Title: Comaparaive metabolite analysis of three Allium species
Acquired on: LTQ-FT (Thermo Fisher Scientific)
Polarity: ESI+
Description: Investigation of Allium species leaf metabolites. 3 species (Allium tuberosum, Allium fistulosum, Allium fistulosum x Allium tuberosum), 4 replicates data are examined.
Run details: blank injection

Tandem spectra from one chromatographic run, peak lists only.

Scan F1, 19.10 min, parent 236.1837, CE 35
87.1174:27 151.0394:8 166.1366:100 221.2149:3

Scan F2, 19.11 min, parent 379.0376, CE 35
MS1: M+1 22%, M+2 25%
310.0663:46 310.9466:100

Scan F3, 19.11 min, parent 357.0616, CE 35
325.1143:10 339.0475:100 340.9111:13 342.8456:2

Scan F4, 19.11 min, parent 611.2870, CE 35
195.0070:13 196.1380:6 236.1332:6 237.1617:4 365.1628:4 366.1812:8 368.1946:7 369.1696:8 397.2984:40 398.2805:95 399.3270:19 436.1972:6 437.1660:13 448.2090:39 449.2364:100 450.2872:21 578.2180:34 579.3660:8

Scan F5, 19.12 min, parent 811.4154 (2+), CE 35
665.8101:6 666.4976:9 680.0877:48 680.9982:11 722.6721:12 736.5911:100 737.5579:12 788.1432:18 789.0826:5 793.2426:8 794.0690:4 801.9683:6 1065.4498:7 1066.5632:4 1164.5012:16 1165.5751:10 1166.6844:4 1221.5259:5

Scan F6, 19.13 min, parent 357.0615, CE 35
269.1123:1 325.0495:11 339.0388:100 340.9229:14 342.9991:1

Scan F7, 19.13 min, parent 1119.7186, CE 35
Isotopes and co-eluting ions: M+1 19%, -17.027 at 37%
1072.5366:61 1087.1245:100 1105.2407:93

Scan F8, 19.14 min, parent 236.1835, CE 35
86.1061:43 151.1250:8 166.1106:100 221.1901:3

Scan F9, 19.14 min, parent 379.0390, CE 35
310.0135:34 310.9931:100 323.0146:1

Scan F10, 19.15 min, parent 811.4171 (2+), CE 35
666.0366:12 680.0938:51 680.9106:8 722.3848:7 723.1047:9 727.7392:5 736.6053:100 737.5104:21 788.0379:20 788.8729:5 793.5123:10 802.1794:5 1065.4773:8 1066.5164:5 1164.5508:16 1165.5117:9 1221.5183:6 1222.6250:5

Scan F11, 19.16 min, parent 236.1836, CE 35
86.0757:43 87.1173:23 151.1686:9 166.0889:100 221.2272:3

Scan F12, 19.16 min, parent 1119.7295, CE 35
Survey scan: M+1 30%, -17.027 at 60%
649.3615:96 973.4347:39 993.0109:100 1104.6862:55

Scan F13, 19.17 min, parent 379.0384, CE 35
309.9530:32 311.0036:100

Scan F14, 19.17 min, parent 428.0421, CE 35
185.1261:5 278.1797:4 279.1000:3 294.2439:3 296.8535:4 367.3022:3 382.0600:7 383.9978:5 386.8151:3 390.8099:2 396.1801:6 397.0082:8 404.8930:3 409.3810:4 410.1593:10 411.8833:100 413.0506:59 418.7178:3

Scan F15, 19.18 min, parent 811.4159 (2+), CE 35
666.1122:13 667.0906:4 679.8704:34 680.5584:29 722.6171:15 723.4948:4 728.1552:4 736.5936:100 737.5941:16 788.0024:19 789.0125:4 793.6502:6 801.7787:5 1065.4956:8 1066.5205:6 1164.5454:18 1165.5437:11 1221.4510:8

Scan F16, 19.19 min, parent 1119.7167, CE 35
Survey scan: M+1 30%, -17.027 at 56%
972.8529:28 1018.3198:37 1030.2723:26 1062.5726:33 1064.0043:100 1091.9972:12 1104.5468:38

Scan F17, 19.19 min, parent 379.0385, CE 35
309.9349:31 310.9406:100

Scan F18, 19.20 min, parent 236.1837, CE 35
86.0996:43 151.0384:8 166.0558:100 221.2025:3

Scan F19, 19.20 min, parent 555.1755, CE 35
207.1303:10 268.0963:8 355.2119:11 371.0649:54 372.0131:100 379.2342:10 467.6534:9 499.2831:17 505.4280:12 511.8856:14 513.8379:11 519.8506:38 534.6900:14 536.3520:17 537.1564:63 538.3495:9 539.8956:32 540.8232:9

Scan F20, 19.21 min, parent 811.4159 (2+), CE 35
666.0620:9 680.0582:45 681.0143:9 722.6682:9 723.6755:4 728.2178:4 736.6019:100 737.5522:16 788.0812:16 788.9531:5 793.4680:9 801.6649:7 994.4329:4 1065.3953:8 1164.5792:15 1165.5557:10 1221.6335:8 1222.6460:4

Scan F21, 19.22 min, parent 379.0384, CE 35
309.9670:39 310.9836:100 338.0519:1

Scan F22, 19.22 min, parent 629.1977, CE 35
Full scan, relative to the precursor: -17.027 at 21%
207.1414:25 222.9996:16 224.0360:20 267.0521:19 355.0594:32 356.0842:65 371.0522:100 371.9520:54 446.0594:33 548.7444:95 573.5144:15 579.5663:20 582.7744:48 593.5176:16 610.6936:39 613.9088:36 614.8926:29 617.9184:20

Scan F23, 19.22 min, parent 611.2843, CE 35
195.0610:12 196.1125:7 236.2965:7 365.2600:7 366.2950:11 368.1871:6 369.1821:10 397.2846:43 398.2732:95 399.2912:15 436.2206:7 437.2025:11 448.2314:38 449.2625:100 450.2636:16 578.2295:33 579.3200:7 593.1885:4

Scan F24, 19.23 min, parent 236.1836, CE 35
86.1072:49 87.1178:23 151.1629:8 166.1854:100 221.0936:4

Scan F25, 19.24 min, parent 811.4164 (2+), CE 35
666.0051:22 680.0833:92 680.9393:14 722.7152:18 736.3083:94 737.0157:100 788.1220:31 788.9879:7 793.0251:9 793.7355:6 801.7462:10 994.5372:8 1065.5071:13 1066.6150:8 1164.6130:28 1165.6113:19 1221.5637:12 1222.5696:9

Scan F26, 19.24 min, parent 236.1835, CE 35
86.1136:46 151.1378:9 166.0970:100 221.2066:4

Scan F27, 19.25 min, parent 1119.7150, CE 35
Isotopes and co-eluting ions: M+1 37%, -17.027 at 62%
592.9310:100 755.0443:79 878.4899:53 1043.6852:28 1051.4271:25 1074.8345:79

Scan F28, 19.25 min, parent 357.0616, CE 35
269.1221:1 325.0865:12 339.0775:100 340.9646:15 343.0640:2

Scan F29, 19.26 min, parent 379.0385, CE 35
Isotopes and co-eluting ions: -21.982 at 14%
310.0193:36 311.0331:100

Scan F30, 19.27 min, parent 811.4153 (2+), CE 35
666.1530:14 679.7925:29 680.5897:30 722.6563:14 736.6098:100 737.5596:15 788.1165:18 788.9136:4 793.2040:7 793.8810:4 801.7355:7 994.4857:5 1065.4907:7 1164.5432:16 1165.5371:10 1166.6074:4 1221.5569:7 1222.6067:5
